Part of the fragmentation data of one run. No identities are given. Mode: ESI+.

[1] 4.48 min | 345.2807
x:226.216 ab:100
x:227.219 ab:23
x:163.075 ab:8
x:299.269 ab:4

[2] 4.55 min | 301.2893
x:240.232 ab:100
x:241.235 ab:13
x:285.278 ab:5

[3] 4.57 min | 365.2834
x:240.231 ab:100
x:307.267 ab:36
x:126.052 ab:27
x:362.771 ab:27
x:241.236 ab:23
x:262.216 ab:17
x:349.255 ab:16
x:308.276 ab:15
x:229.041 ab:13
x:341.240 ab:12
x:167.073 ab:12
x:296.181 ab:11
x:263.079 ab:10
x:263.215 ab:10

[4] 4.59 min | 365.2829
x:262.212 ab:100
x:126.053 ab:91
x:307.272 ab:87
x:263.213 ab:44
x:245.105 ab:18
x:333.161 ab:18
x:161.131 ab:17
x:243.091 ab:16
x:306.249 ab:16
x:169.197 ab:15
x:268.088 ab:15
x:178.093 ab:15
x:241.234 ab:15
x:251.173 ab:15

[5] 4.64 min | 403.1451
x:401.210 ab:100
x:183.024 ab:86
x:258.054 ab:78
x:301.069 ab:76
x:315.047 ab:76
x:211.019 ab:73
x:259.061 ab:69
x:357.069 ab:69
x:127.038 ab:59
x:373.092 ab:55
x:155.109 ab:53
x:165.059 ab:53
x:300.064 ab:51
x:302.070 ab:49

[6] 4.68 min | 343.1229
x:240.230 ab:100
x:241.234 ab:35
x:163.076 ab:33
x:105.033 ab:26
x:298.042 ab:16
x:153.026 ab:13
x:286.086 ab:11
x:125.025 ab:11
x:211.077 ab:11
x:238.075 ab:11
x:264.161 ab:11
x:271.074 ab:11
x:310.082 ab:11
x:135.083 ab:10

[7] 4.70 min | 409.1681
x:365.139 ab:100
x:407.250 ab:93
x:389.186 ab:79
x:146.121 ab:76
x:303.130 ab:76
x:168.995 ab:72
x:364.015 ab:72
x:99.044 ab:69
x:109.981 ab:69
x:103.023 ab:65
x:211.132 ab:65
x:323.056 ab:65

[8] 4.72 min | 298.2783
x:257.247 ab:100
x:280.262 ab:92
x:275.257 ab:52
x:239.236 ab:23
x:258.253 ab:21
x:177.093 ab:19
x:281.265 ab:18
x:109.105 ab:17
x:278.244 ab:14
x:276.261 ab:12
x:95.086 ab:10
x:101.061 ab:10
x:103.075 ab:10
x:145.123 ab:10

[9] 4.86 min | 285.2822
x:103.076 ab:100
x:149.130 ab:52
x:117.092 ab:43
x:202.128 ab:43
x:266.256 ab:41
x:155.102 ab:39
x:227.203 ab:39
x:244.248 ab:38
x:193.162 ab:36
x:266.178 ab:36
x:139.112 ab:34
x:161.093 ab:34
x:173.145 ab:34
x:182.165 ab:34

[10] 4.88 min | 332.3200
x:332.316 ab:100
x:149.059 ab:37
x:105.032 ab:11
x:294.277 ab:10
x:270.278 ab:10
x:329.690 ab:8
x:277.204 ab:7
x:173.130 ab:7
x:272.042 ab:7
x:279.224 ab:7
x:124.994 ab:7
x:141.094 ab:7
x:272.245 ab:7
x:288.246 ab:7

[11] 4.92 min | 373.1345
x:211.020 ab:100
x:183.027 ab:77
x:271.061 ab:62
x:358.095 ab:60
x:356.213 ab:50
x:105.069 ab:45
x:121.106 ab:45
x:343.088 ab:45
x:168.012 ab:42
x:170.070 ab:40
x:193.018 ab:40
x:227.104 ab:40
x:257.063 ab:38
x:160.990 ab:37

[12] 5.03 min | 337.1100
x:257.243 ab:100
x:242.165 ab:59
x:317.151 ab:56
x:215.027 ab:54
x:332.062 ab:54
x:107.049 ab:51
x:137.096 ab:51
x:167.103 ab:51
x:219.110 ab:51
x:239.234 ab:51
x:263.986 ab:51
x:274.062 ab:51
x:209.118 ab:49
x:313.054 ab:49

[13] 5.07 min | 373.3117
x:254.247 ab:100
x:373.306 ab:58
x:255.250 ab:16
x:123.118 ab:7
x:275.275 ab:6
x:334.160 ab:6
x:337.260 ab:6
x:149.058 ab:5
x:223.131 ab:5
x:298.197 ab:5
x:111.119 ab:5
x:202.105 ab:5
x:217.125 ab:5
x:284.112 ab:5

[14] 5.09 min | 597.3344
x:595.339 ab:100
x:176.006 ab:56
x:221.089 ab:56
x:250.191 ab:56
x:441.205 ab:56
x:144.093 ab:54
x:510.795 ab:54
x:543.335 ab:54
x:569.531 ab:54
x:117.068 ab:51
x:506.298 ab:51
x:552.321 ab:51
x:577.516 ab:51
x:480.283 ab:49

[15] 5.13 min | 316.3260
x:300.287 ab:100
x:282.277 ab:70
x:149.059 ab:35
x:105.033 ab:20
x:301.299 ab:20
x:131.083 ab:13
x:123.121 ab:12
x:95.086 ab:11
x:211.210 ab:10
x:247.121 ab:10
x:314.337 ab:10
x:152.149 ab:10
x:106.086 ab:9
x:252.944 ab:9

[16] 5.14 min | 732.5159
x:318.299 ab:100
x:319.304 ab:29
x:316.320 ab:15
x:437.192 ab:11
x:300.291 ab:8
x:317.323 ab:8
x:264.262 ab:8
x:265.247 ab:6
x:215.990 ab:6
x:282.279 ab:6
x:254.280 ab:5
x:320.306 ab:5

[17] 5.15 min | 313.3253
x:313.322 ab:100
x:268.263 ab:84
x:149.058 ab:66
x:269.266 ab:30
x:295.224 ab:25
x:189.014 ab:24
x:223.062 ab:23
x:311.196 ab:23
x:130.075 ab:22
x:230.995 ab:22
x:191.109 ab:21
x:273.963 ab:21
x:105.035 ab:20
x:117.071 ab:20

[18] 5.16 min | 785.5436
x:268.263 ab:100
x:371.326 ab:98
x:372.328 ab:36
x:269.266 ab:22
x:373.332 ab:5

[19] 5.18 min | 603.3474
x:415.232 ab:100
x:227.128 ab:74
x:397.222 ab:49
x:585.327 ab:44
x:416.235 ab:38
x:567.315 ab:38
x:586.331 ab:17
x:125.097 ab:14
x:398.223 ab:13
x:568.319 ab:12
x:549.304 ab:10
x:153.091 ab:9
x:97.102 ab:9
x:587.328 ab:9

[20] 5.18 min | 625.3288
x:625.320 ab:100
x:623.333 ab:9
x:337.162 ab:7
x:622.028 ab:7
x:216.037 ab:6
x:393.300 ab:5
x:394.199 ab:4
x:194.075 ab:4
x:229.089 ab:4
x:269.095 ab:4
x:97.097 ab:4
x:267.197 ab:4
x:292.059 ab:4
x:255.130 ab:4

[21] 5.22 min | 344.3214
x:308.294 ab:100
x:163.075 ab:31
x:105.034 ab:24
x:309.297 ab:22
x:225.217 ab:17
x:164.074 ab:16
x:306.275 ab:13
x:278.284 ab:10
x:240.233 ab:10
x:309.210 ab:10
x:279.287 ab:9
x:165.174 ab:9
x:226.084 ab:9
x:112.074 ab:8

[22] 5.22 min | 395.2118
x:177.091 ab:100
x:273.168 ab:30
x:105.033 ab:22
x:178.094 ab:21
x:201.112 ab:9
x:129.053 ab:7
x:183.108 ab:7
x:106.038 ab:6
x:378.270 ab:6
x:123.046 ab:5
x:377.196 ab:5
x:165.093 ab:5
x:139.115 ab:5
x:129.975 ab:4

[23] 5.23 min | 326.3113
x:285.278 ab:100
x:308.291 ab:60
x:303.288 ab:17
x:286.284 ab:14
x:268.263 ab:11
x:247.245 ab:11
x:95.086 ab:9
x:323.221 ab:9
x:237.225 ab:8
x:267.265 ab:8
x:308.330 ab:8
x:123.081 ab:7
x:226.081 ab:7
x:263.922 ab:7

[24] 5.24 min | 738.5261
x:344.315 ab:100
x:308.293 ab:21
x:326.306 ab:17
x:345.314 ab:11
x:366.298 ab:9
x:327.308 ab:9
x:278.283 ab:8
x:417.181 ab:8
x:115.108 ab:7
x:230.017 ab:7
x:110.059 ab:6
x:607.371 ab:6
x:310.288 ab:6
x:698.207 ab:6

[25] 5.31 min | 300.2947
x:282.278 ab:100
x:283.282 ab:26
x:257.246 ab:15
x:252.267 ab:14
x:258.247 ab:8
x:211.203 ab:6
x:253.268 ab:6
x:275.259 ab:6
x:265.254 ab:5
x:283.175 ab:5
x:239.238 ab:4
x:284.288 ab:4

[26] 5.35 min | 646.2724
x:337.104 ab:100
x:149.059 ab:33
x:315.122 ab:14
x:105.034 ab:9

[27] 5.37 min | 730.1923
x:434.076 ab:100
x:416.062 ab:69
x:435.077 ab:29
x:149.059 ab:22
x:417.066 ab:20
x:313.037 ab:17
x:105.034 ab:16
x:730.182 ab:16
x:337.106 ab:15
x:160.992 ab:12
x:327.049 ab:12
x:229.011 ab:12
x:238.026 ab:12
x:406.215 ab:11

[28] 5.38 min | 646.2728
x:337.103 ab:100
x:149.059 ab:23
x:315.121 ab:13
x:105.033 ab:6
x:316.126 ab:5

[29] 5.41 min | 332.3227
x:149.059 ab:100
x:105.033 ab:40
x:150.064 ab:13
x:106.036 ab:9
x:314.306 ab:8
x:262.196 ab:6
x:330.350 ab:5
x:183.135 ab:5
x:198.075 ab:5
x:239.240 ab:5
x:260.856 ab:5
x:290.181 ab:5
x:296.294 ab:5
x:116.036 ab:5

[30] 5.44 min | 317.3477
x:149.060 ab:100
x:105.033 ab:31
x:123.116 ab:27
x:155.143 ab:24
x:109.097 ab:23
x:119.084 ab:22
x:150.065 ab:22
x:245.223 ab:22
x:155.104 ab:22
x:281.250 ab:22
x:205.197 ab:19
x:165.130 ab:17
x:212.087 ab:17
x:146.992 ab:16

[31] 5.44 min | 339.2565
x:337.102 ab:100
x:339.253 ab:47
x:139.965 ab:11
x:253.117 ab:11
x:299.162 ab:10
x:97.968 ab:8
x:319.230 ab:7
x:119.089 ab:7
x:228.070 ab:6
x:145.099 ab:6
x:281.167 ab:6

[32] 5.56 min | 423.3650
x:320.293 ab:100
x:321.296 ab:28
x:423.364 ab:15
x:223.068 ab:7
x:322.300 ab:6
x:133.108 ab:6
x:237.227 ab:6
x:281.161 ab:6
x:337.161 ab:6
x:300.680 ab:6
x:382.152 ab:6
x:135.014 ab:5
x:182.149 ab:5
x:257.243 ab:5

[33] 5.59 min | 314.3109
x:296.293 ab:100
x:149.058 ab:34
x:105.035 ab:23
x:298.305 ab:20
x:297.297 ab:18
x:312.320 ab:16
x:267.284 ab:14
x:271.262 ab:13
x:278.079 ab:11
x:149.022 ab:10
x:266.284 ab:9
x:289.266 ab:9
x:295.070 ab:9
x:169.119 ab:9

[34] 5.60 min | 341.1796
x:191.106 ab:100
x:133.065 ab:33
x:325.143 ab:22
x:163.075 ab:20
x:135.080 ab:19
x:341.175 ab:17
x:192.110 ab:16
x:326.145 ab:15
x:173.095 ab:15
x:107.051 ab:11
x:105.070 ab:11
x:193.106 ab:9
x:145.064 ab:7
x:147.076 ab:6

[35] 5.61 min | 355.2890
x:191.107 ab:100
x:107.049 ab:19
x:161.096 ab:18
x:263.238 ab:12
x:135.080 ab:11
x:337.270 ab:11
x:311.156 ab:9
x:115.059 ab:6
x:281.144 ab:6
x:128.975 ab:5
x:137.999 ab:5
x:233.233 ab:5
x:265.179 ab:5
x:173.097 ab:5

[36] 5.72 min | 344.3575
x:163.075 ab:100
x:279.865 ab:31
x:161.134 ab:29
x:104.109 ab:26
x:159.116 ab:24
x:239.099 ab:24
x:213.055 ab:23
x:155.044 ab:22
x:107.968 ab:21
x:327.283 ab:21
x:119.049 ab:20
x:240.232 ab:20
x:308.093 ab:20
x:342.294 ab:20

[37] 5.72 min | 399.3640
x:296.294 ab:100
x:297.296 ab:27
x:399.360 ab:15

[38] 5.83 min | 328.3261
x:310.310 ab:100
x:285.275 ab:47
x:311.309 ab:33
x:95.086 ab:10
x:267.266 ab:9
x:303.291 ab:8
x:97.097 ab:8
x:248.010 ab:8
x:136.120 ab:7
x:165.092 ab:7
x:203.107 ab:7
x:218.893 ab:7
x:240.226 ab:7
x:263.909 ab:7

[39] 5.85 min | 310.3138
x:310.309 ab:100
x:280.297 ab:12
x:291.192 ab:8
x:292.297 ab:7
x:111.077 ab:6
x:152.007 ab:6
x:175.005 ab:6
x:139.078 ab:5
x:293.288 ab:5
x:229.197 ab:5
x:156.847 ab:5
x:198.215 ab:5
x:218.199 ab:5
x:275.196 ab:5

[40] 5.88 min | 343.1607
x:163.075 ab:100
x:105.033 ab:41
x:164.078 ab:19
x:341.242 ab:18
x:341.349 ab:17
x:106.038 ab:13
x:296.297 ab:11
x:319.937 ab:11
x:138.088 ab:10
x:240.226 ab:10
x:95.086 ab:6
x:235.199 ab:6
x:305.238 ab:6
x:311.056 ab:6

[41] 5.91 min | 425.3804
x:322.310 ab:100
x:323.313 ab:30
x:425.375 ab:20
x:324.316 ab:6

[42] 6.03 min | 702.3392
x:365.136 ab:100
x:163.075 ab:44
x:343.154 ab:17
x:105.033 ab:14
x:344.156 ab:4
x:360.181 ab:4

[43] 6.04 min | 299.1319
x:177.090 ab:100
x:257.247 ab:51
x:275.257 ab:19
x:105.032 ab:15
x:178.094 ab:15
x:209.194 ab:14
x:258.249 ab:11
x:283.227 ab:11
x:227.195 ab:10
x:191.178 ab:9
x:239.237 ab:9
x:121.100 ab:7
x:133.083 ab:7
x:173.152 ab:7

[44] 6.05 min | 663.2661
x:365.136 ab:100
x:366.136 ab:29
x:105.034 ab:11
x:225.050 ab:9
x:174.094 ab:9
x:649.389 ab:8
x:143.082 ab:7
x:225.125 ab:7
x:454.263 ab:7
x:126.973 ab:7
x:278.238 ab:7
x:449.698 ab:7
x:163.069 ab:6
x:364.178 ab:6

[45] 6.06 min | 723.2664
x:381.108 ab:100
x:382.112 ab:23
x:383.107 ab:20
x:365.132 ab:8
x:384.107 ab:7
x:215.024 ab:6
x:178.125 ab:6
x:366.131 ab:6
x:555.719 ab:6
x:229.983 ab:5
x:361.206 ab:5
x:445.094 ab:5
x:397.229 ab:5
x:466.086 ab:5

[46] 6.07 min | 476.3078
x:191.105 ab:100
x:107.048 ab:28
x:135.081 ab:27
x:309.204 ab:25
x:173.095 ab:16
x:192.109 ab:10
x:310.204 ab:10
x:323.162 ab:10
x:385.196 ab:8
x:136.080 ab:7
x:235.133 ab:6
x:459.265 ab:6
x:146.061 ab:6
x:158.079 ab:5

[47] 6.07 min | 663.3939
x:365.135 ab:100
x:366.140 ab:25
x:367.137 ab:11
x:110.071 ab:10
x:163.116 ab:9
x:424.328 ab:9
x:177.105 ab:9
x:224.073 ab:9
x:283.262 ab:9
x:375.156 ab:9
x:183.100 ab:8
x:261.039 ab:8
x:337.203 ab:8
x:421.711 ab:8

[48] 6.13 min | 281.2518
x:263.235 ab:100
x:245.226 ab:79
x:109.102 ab:49
x:161.131 ab:44
x:181.159 ab:36
x:167.144 ab:32
x:107.088 ab:31
x:193.161 ab:31
x:137.132 ab:30
x:111.117 ab:30
x:121.099 ab:30
x:149.130 ab:29
x:125.097 ab:25
x:153.129 ab:25

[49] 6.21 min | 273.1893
x:225.127 ab:100
x:255.172 ab:79
x:197.133 ab:68
x:256.176 ab:58
x:157.101 ab:39
x:211.109 ab:36
x:257.242 ab:35
x:210.104 ab:33
x:121.099 ab:31
x:213.124 ab:31
x:271.281 ab:28
x:159.118 ab:27
x:168.095 ab:27
x:142.079 ab:26

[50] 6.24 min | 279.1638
x:149.023 ab:100
x:150.026 ab:20
x:121.026 ab:10
x:167.032 ab:5
x:263.240 ab:4
x:205.082 ab:4

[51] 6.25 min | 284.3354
x:201.185 ab:100
x:177.162 ab:81
x:269.248 ab:77
x:103.075 ab:74
x:109.103 ab:71
x:225.137 ab:71
x:282.165 ab:71
x:282.275 ab:71
x:139.113 ab:68
x:195.170 ab:68
x:125.130 ab:65
x:184.032 ab:65
x:185.156 ab:65
x:149.128 ab:61

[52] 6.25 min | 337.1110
x:151.093 ab:100
x:147.077 ab:91
x:279.074 ab:69
x:192.976 ab:63
x:133.080 ab:60
x:256.138 ab:60
x:275.146 ab:57
x:275.255 ab:57
x:335.170 ab:57
x:316.169 ab:51

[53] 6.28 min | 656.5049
x:215.163 ab:100
x:157.121 ab:74
x:639.467 ab:40
x:640.470 ab:33
x:274.211 ab:28
x:641.467 ab:22
x:115.075 ab:20
x:175.133 ab:19
x:291.215 ab:18
x:273.206 ab:18
x:99.056 ab:16
x:216.175 ab:16
x:252.185 ab:16
x:183.138 ab:15

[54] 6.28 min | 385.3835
x:324.324 ab:100
x:385.378 ab:60
x:325.327 ab:22
x:383.202 ab:9

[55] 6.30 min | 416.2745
x:319.284 ab:100
x:151.097 ab:24
x:320.290 ab:22
x:369.163 ab:9
x:176.154 ab:6
x:178.096 ab:6
x:295.022 ab:6
x:381.164 ab:6
x:170.002 ab:6
x:414.400 ab:5
x:152.098 ab:5
x:159.146 ab:5
x:292.912 ab:5
x:357.245 ab:5

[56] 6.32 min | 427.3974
x:324.326 ab:100
x:325.327 ab:28
x:326.328 ab:5

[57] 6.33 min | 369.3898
x:324.325 ab:100
x:325.330 ab:18
x:351.145 ab:9
x:154.935 ab:8
x:367.211 ab:7
x:333.137 ab:6
x:326.276 ab:5
x:182.090 ab:5
x:166.174 ab:4
x:115.074 ab:4
x:163.072 ab:4

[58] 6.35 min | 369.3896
x:324.326 ab:100
x:325.329 ab:16
x:95.087 ab:11
x:227.128 ab:10
x:159.977 ab:9
x:233.102 ab:7
x:351.153 ab:7
x:189.165 ab:7
x:327.200 ab:7
x:259.163 ab:7
x:233.227 ab:6
x:304.110 ab:6
x:352.230 ab:6
x:107.051 ab:6

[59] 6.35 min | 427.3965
x:324.325 ab:100
x:325.329 ab:23
x:326.327 ab:5

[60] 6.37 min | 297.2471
x:257.247 ab:100
x:183.137 ab:95
x:251.235 ab:80
x:161.097 ab:56
x:184.141 ab:41
x:169.157 ab:32
x:252.238 ab:24
x:279.231 ab:22
x:239.234 ab:22
x:280.233 ab:13
x:275.255 ab:11
x:135.115 ab:11
x:141.128 ab:10
x:142.134 ab:10

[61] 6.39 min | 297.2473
x:161.095 ab:100
x:153.127 ab:78
x:279.231 ab:69
x:257.246 ab:53
x:251.236 ab:34
x:107.083 ab:32
x:280.235 ab:32
x:183.136 ab:30
x:135.043 ab:28
x:261.219 ab:28
x:239.236 ab:27
x:135.116 ab:26
x:275.258 ab:21
x:233.224 ab:19

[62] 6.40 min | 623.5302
x:323.255 ab:100
x:324.258 ab:22
x:320.227 ab:9
x:319.221 ab:9
x:320.135 ab:9
x:168.102 ab:6
x:206.110 ab:6
x:247.159 ab:6
x:280.202 ab:6
x:342.251 ab:6
x:456.206 ab:6
x:622.024 ab:6
x:623.527 ab:6
x:191.103 ab:5

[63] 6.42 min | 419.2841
x:283.175 ab:100
x:123.121 ab:92
x:339.151 ab:85
x:104.010 ab:81
x:114.063 ab:81
x:111.087 ab:77
x:212.994 ab:77
x:255.171 ab:77
x:317.169 ab:77
x:120.062 ab:73
x:122.018 ab:73
x:163.078 ab:73
x:334.163 ab:69

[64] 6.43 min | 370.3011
x:324.325 ab:100
x:227.128 ab:56
x:165.054 ab:22
x:325.329 ab:22
x:165.090 ab:18
x:107.098 ab:15
x:155.987 ab:15
x:166.095 ab:15
x:351.157 ab:15
x:113.074 ab:14
x:121.062 ab:14
x:228.142 ab:13
x:311.150 ab:13
x:105.038 ab:12

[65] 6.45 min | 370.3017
x:324.326 ab:100
x:227.127 ab:67
x:325.324 ab:43
x:228.130 ab:39
x:165.089 ab:26
x:127.079 ab:21
x:113.099 ab:18
x:120.955 ab:18
x:141.953 ab:18
x:95.088 ab:17
x:335.302 ab:17
x:109.099 ab:16
x:116.066 ab:16
x:180.182 ab:15

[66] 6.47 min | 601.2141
x:381.102 ab:100
x:576.847 ab:70
x:549.363 ab:68
x:142.940 ab:59
x:344.122 ab:59
x:98.107 ab:57
x:197.103 ab:57
x:411.783 ab:57
x:595.999 ab:57
x:251.078 ab:54
x:295.685 ab:54
x:307.946 ab:51
x:331.179 ab:51
x:586.398 ab:51

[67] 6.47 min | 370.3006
x:324.325 ab:100
x:227.127 ab:85
x:108.047 ab:28
x:133.085 ab:28
x:242.196 ab:28
x:95.086 ab:27
x:327.942 ab:27
x:206.198 ab:26
x:325.330 ab:26
x:205.158 ab:22
x:121.069 ab:20
x:165.091 ab:20
x:228.129 ab:17

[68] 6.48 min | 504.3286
x:407.334 ab:100
x:485.347 ab:23
x:424.356 ab:22
x:408.337 ab:19
x:359.205 ab:17
x:425.365 ab:14
x:169.122 ab:12
x:301.270 ab:10
x:121.062 ab:10
x:257.248 ab:10
x:486.347 ab:9
x:211.132 ab:8
x:415.260 ab:8
x:196.013 ab:7

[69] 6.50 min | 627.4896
x:325.233 ab:100
x:326.235 ab:18
x:327.234 ab:11
x:429.377 ab:7
x:270.846 ab:7
x:182.101 ab:7
x:222.116 ab:7
x:121.102 ab:6
x:164.906 ab:6
x:217.037 ab:6
x:267.174 ab:6
x:390.152 ab:6
x:164.118 ab:6
x:227.050 ab:6

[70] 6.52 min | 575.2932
x:105.034 ab:100
x:163.074 ab:87
x:325.234 ab:66
x:149.060 ab:53
x:455.339 ab:50
x:496.429 ab:50
x:573.345 ab:50
x:142.938 ab:39
x:529.119 ab:39
x:362.673 ab:36
x:321.241 ab:33
x:335.222 ab:33
x:345.240 ab:33
x:369.234 ab:33

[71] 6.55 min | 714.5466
x:714.536 ab:100
x:157.123 ab:36
x:215.165 ab:15
x:697.505 ab:14
x:175.132 ab:13
x:173.153 ab:12
x:273.207 ab:12
x:331.245 ab:11
x:133.086 ab:11
x:117.089 ab:10
x:234.179 ab:9
x:216.163 ab:8
x:283.263 ab:8
x:116.083 ab:8

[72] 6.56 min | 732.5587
x:715.513 ab:100
x:365.134 ab:88
x:89.062 ab:56
x:716.526 ab:56
x:689.294 ab:52
x:203.143 ab:48
x:547.336 ab:48
x:349.252 ab:46
x:602.881 ab:46
x:161.103 ab:44
x:405.189 ab:44
x:133.089 ab:42
x:301.278 ab:40
x:397.248 ab:40

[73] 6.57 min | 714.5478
x:157.122 ab:100
x:215.164 ab:38
x:273.209 ab:38
x:697.506 ab:37
x:175.129 ab:35
x:117.092 ab:28
x:649.449 ab:27
x:115.076 ab:25
x:349.260 ab:23
x:311.287 ab:21
x:177.113 ab:21
x:233.175 ab:19
x:346.231 ab:19
x:118.098 ab:18

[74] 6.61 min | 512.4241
x:495.388 ab:100
x:327.199 ab:33
x:496.387 ab:33
x:301.275 ab:23
x:257.244 ab:17
x:221.139 ab:16
x:283.262 ab:13
x:133.084 ab:13
x:406.246 ab:13
x:271.268 ab:10
x:213.223 ab:8
x:497.398 ab:8
x:283.177 ab:7
x:397.260 ab:7

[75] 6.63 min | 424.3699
x:407.334 ab:100
x:408.339 ab:49
x:239.147 ab:39
x:177.112 ab:22
x:133.085 ab:20
x:257.247 ab:13
x:141.111 ab:11
x:301.273 ab:10
x:364.318 ab:8
x:169.192 ab:8
x:241.163 ab:7
x:165.095 ab:6
x:383.216 ab:6
x:117.088 ab:6

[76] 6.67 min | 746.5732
x:746.563 ab:100
x:729.531 ab:14
x:177.115 ab:8
x:231.191 ab:8
x:306.932 ab:7
x:730.539 ab:7
x:166.983 ab:7
x:175.142 ab:6
x:245.141 ab:6
x:405.341 ab:6
x:117.094 ab:5
x:233.206 ab:5
x:359.319 ab:5
x:717.428 ab:5

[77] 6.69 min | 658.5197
x:641.482 ab:100
x:459.276 ab:51
x:642.483 ab:45
x:283.266 ab:44
x:441.276 ab:37
x:133.082 ab:27
x:144.076 ab:26
x:330.203 ab:26
x:359.726 ab:25
x:496.247 ab:24
x:270.928 ab:23
x:309.188 ab:23
x:329.145 ab:23
x:400.819 ab:23

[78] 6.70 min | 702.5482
x:685.507 ab:100
x:686.518 ab:60
x:687.513 ab:45
x:247.131 ab:43
x:493.775 ab:43
x:205.141 ab:41
x:503.306 ab:40
x:114.129 ab:38
x:133.086 ab:38
x:175.108 ab:38
x:418.189 ab:38
x:522.309 ab:38
x:238.098 ab:36
x:285.226 ab:36

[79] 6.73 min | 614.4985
x:597.458 ab:100
x:133.086 ab:34
x:417.247 ab:27
x:177.109 ab:25
x:327.204 ab:22
x:415.255 ab:19
x:283.266 ab:18
x:416.257 ab:18
x:598.468 ab:18
x:266.106 ab:18
x:398.248 ab:18
x:484.300 ab:18
x:197.988 ab:16
x:107.071 ab:15

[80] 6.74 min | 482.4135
x:465.379 ab:100
x:283.175 ab:84
x:466.378 ab:35
x:133.084 ab:20
x:177.110 ab:19
x:284.175 ab:11
x:315.292 ab:11
x:467.371 ab:10
x:450.780 ab:9
x:326.093 ab:9
x:205.126 ab:9
x:155.106 ab:8
x:214.133 ab:8
x:99.115 ab:7

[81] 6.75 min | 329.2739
x:219.211 ab:100
x:237.220 ab:82
x:311.256 ab:53
x:220.214 ab:36
x:121.101 ab:35
x:135.116 ab:29
x:109.101 ab:28
x:149.132 ab:25
x:255.233 ab:24
x:107.086 ab:24
x:238.224 ab:20
x:123.117 ab:16
x:312.257 ab:15
x:149.058 ab:15

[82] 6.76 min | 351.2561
x:133.086 ab:100
x:348.744 ab:75
x:151.097 ab:58
x:209.124 ab:57
x:202.125 ab:37
x:107.084 ab:34
x:135.118 ab:31
x:255.197 ab:31
x:127.145 ab:30
x:229.071 ab:30
x:280.874 ab:30
x:338.074 ab:30
x:333.297 ab:28
x:349.245 ab:28

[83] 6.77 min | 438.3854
x:421.351 ab:100
x:239.148 ab:84
x:422.356 ab:29
x:133.085 ab:23
x:240.155 ab:12
x:271.265 ab:11
x:355.281 ab:9
x:315.287 ab:9
x:356.284 ab:9
x:177.111 ab:8
x:183.213 ab:7
x:377.320 ab:7
x:423.358 ab:6
x:135.090 ab:5

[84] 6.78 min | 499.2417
x:177.091 ab:100
x:377.196 ab:22
x:105.034 ab:15
x:178.096 ab:9
x:433.194 ab:8
x:378.197 ab:7
x:311.292 ab:6
x:123.046 ab:6
x:191.106 ab:6
x:133.085 ab:5
x:173.153 ab:5
x:106.034 ab:5
x:456.212 ab:4
x:281.234 ab:4

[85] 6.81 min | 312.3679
x:297.248 ab:100
x:98.107 ab:96
x:137.096 ab:92
x:239.155 ab:92
x:105.034 ab:88
x:190.085 ab:88
x:125.094 ab:83
x:149.126 ab:83
x:290.163 ab:83
x:293.260 ab:83
x:108.092 ab:79
x:187.125 ab:79
x:288.080 ab:79

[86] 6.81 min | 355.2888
x:353.171 ab:100
x:331.302 ab:77
x:297.246 ab:51
x:263.238 ab:45
x:332.686 ab:43
x:319.286 ab:41
x:141.068 ab:40
x:162.135 ab:40
x:142.939 ab:38
x:313.294 ab:38
x:353.298 ab:38
x:246.222 ab:36
x:285.169 ab:36
x:339.201 ab:36

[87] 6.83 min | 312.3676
x:149.058 ab:100
x:137.094 ab:75
x:205.123 ab:75
x:304.304 ab:75
x:278.182 ab:69
x:251.204 ab:66
x:217.201 ab:59

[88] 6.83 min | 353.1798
x:331.296 ab:100
x:151.096 ab:78
x:127.150 ab:48
x:93.069 ab:38
x:141.160 ab:34
x:293.215 ab:34
x:313.288 ab:34
x:98.103 ab:33
x:193.969 ab:33
x:307.852 ab:33
x:142.937 ab:29
x:351.239 ab:28
x:333.301 ab:26

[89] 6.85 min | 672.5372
x:173.154 ab:100
x:655.502 ab:83
x:233.176 ab:64
x:231.194 ab:59
x:249.204 ab:47
x:331.190 ab:46
x:349.253 ab:46
x:347.279 ab:45
x:115.111 ab:42
x:656.508 ab:42
x:353.179 ab:37
x:191.147 ab:33
x:390.725 ab:32
x:309.233 ab:31

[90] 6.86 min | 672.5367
x:173.154 ab:100
x:655.496 ab:52
x:231.195 ab:43
x:115.111 ab:34
x:656.497 ab:28
x:289.236 ab:15
x:174.158 ab:14
x:117.090 ab:12
x:233.176 ab:12
x:347.279 ab:12
x:232.201 ab:9
x:249.202 ab:8
x:175.131 ab:8
x:657.503 ab:8

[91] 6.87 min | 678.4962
x:365.133 ab:100
x:353.173 ab:97
x:273.164 ab:49
x:283.257 ab:48
x:676.544 ab:42
x:105.073 ab:38
x:291.203 ab:35
x:269.173 ab:34
x:450.281 ab:34
x:319.176 ab:32
x:445.302 ab:32
x:183.103 ab:31
x:208.828 ab:31
x:504.806 ab:31

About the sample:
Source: Homo sapiens
Acquired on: maXis
Study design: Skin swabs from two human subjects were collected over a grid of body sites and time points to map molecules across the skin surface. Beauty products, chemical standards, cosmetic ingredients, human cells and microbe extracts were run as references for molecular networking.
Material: skin swab
Dataset: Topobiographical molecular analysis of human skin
